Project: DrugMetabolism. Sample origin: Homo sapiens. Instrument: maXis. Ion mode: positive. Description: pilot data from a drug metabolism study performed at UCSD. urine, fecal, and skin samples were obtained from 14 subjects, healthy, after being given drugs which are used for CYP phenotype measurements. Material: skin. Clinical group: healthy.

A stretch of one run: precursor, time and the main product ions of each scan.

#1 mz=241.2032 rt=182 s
81.0644 (35), 84.0755 (19), 123.1124 (188), 124.1168 (21), 140.1398 (32), 197.1144 (18), 223.1271 (22), 225.1135 (39), 225.1522 (22), 241.2033 (999)

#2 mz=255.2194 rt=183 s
86.0548 (64), 123.1143 (73), 155.1030 (64), 169.0865 (54), 192.1426 (39), 220.1308 (72), 221.1519 (68), 238.1450 (52), 239.1612 (49), 255.2183 (999)

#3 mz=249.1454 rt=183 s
81.0643 (33), 123.1158 (58), 129.0476 (43), 129.0924 (35), 189.1545 (38), 190.0468 (34), 191.0676 (33), 232.1382 (59), 241.1640 (36), 249.1459 (999)

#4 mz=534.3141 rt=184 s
89.0555 (895), 103.0712 (999), 133.0843 (870), 147.0972 (420), 166.0887 (386), 173.0993 (745), 177.1073 (680), 188.1027 (386), 309.1903 (359), 534.3132 (463)

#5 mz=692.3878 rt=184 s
346.2554 (86), 349.1609 (81), 351.1772 (92), 351.2133 (118), 365.1934 (77), 367.2114 (188), 689.3801 (73), 689.9134 (98), 690.3975 (123), 692.3900 (999)

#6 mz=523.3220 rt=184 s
89.0546 (999), 103.0725 (325), 124.0779 (522), 133.0824 (776), 155.0954 (471), 177.1118 (745), 221.1384 (349), 265.1626 (209), 297.1666 (207), 521.2793 (609)

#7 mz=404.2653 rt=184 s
118.0462 (999), 139.1081 (43), 141.0847 (38), 173.1140 (79), 211.1306 (120), 218.1394 (58), 290.1608 (66), 386.2566 (47), 387.2595 (44), 404.2624 (729)

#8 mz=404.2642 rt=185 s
118.0461 (941), 119.0491 (52), 173.1148 (39), 211.1320 (79), 218.1347 (90), 290.1580 (106), 311.2151 (41), 386.2554 (70), 404.2650 (999)

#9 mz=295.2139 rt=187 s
114.0984 (157), 133.0605 (125), 165.0856 (147), 192.1727 (529), 234.1931 (387), 251.2215 (999), 252.2272 (177), 276.1369 (163), 277.2177 (167), 295.2150 (649)

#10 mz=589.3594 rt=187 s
89.0551 (769), 103.0709 (735), 124.0778 (632), 133.0823 (999), 142.0849 (367), 177.1092 (862), 349.1765 (451), 349.1931 (402), 586.3188 (338), 587.3497 (549)

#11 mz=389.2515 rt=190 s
125.0955 (19), 151.0775 (23), 197.1182 (29), 247.1766 (22), 293.2092 (24), 319.0958 (31), 336.2412 (21), 373.2064 (25), 387.2248 (22), 389.2525 (999)

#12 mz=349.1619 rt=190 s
99.0761 (15), 109.0621 (16), 109.0971 (16), 181.1239 (13), 207.0975 (20), 235.0943 (16), 275.2024 (16), 311.2220 (13), 347.1639 (36), 349.1619 (999)
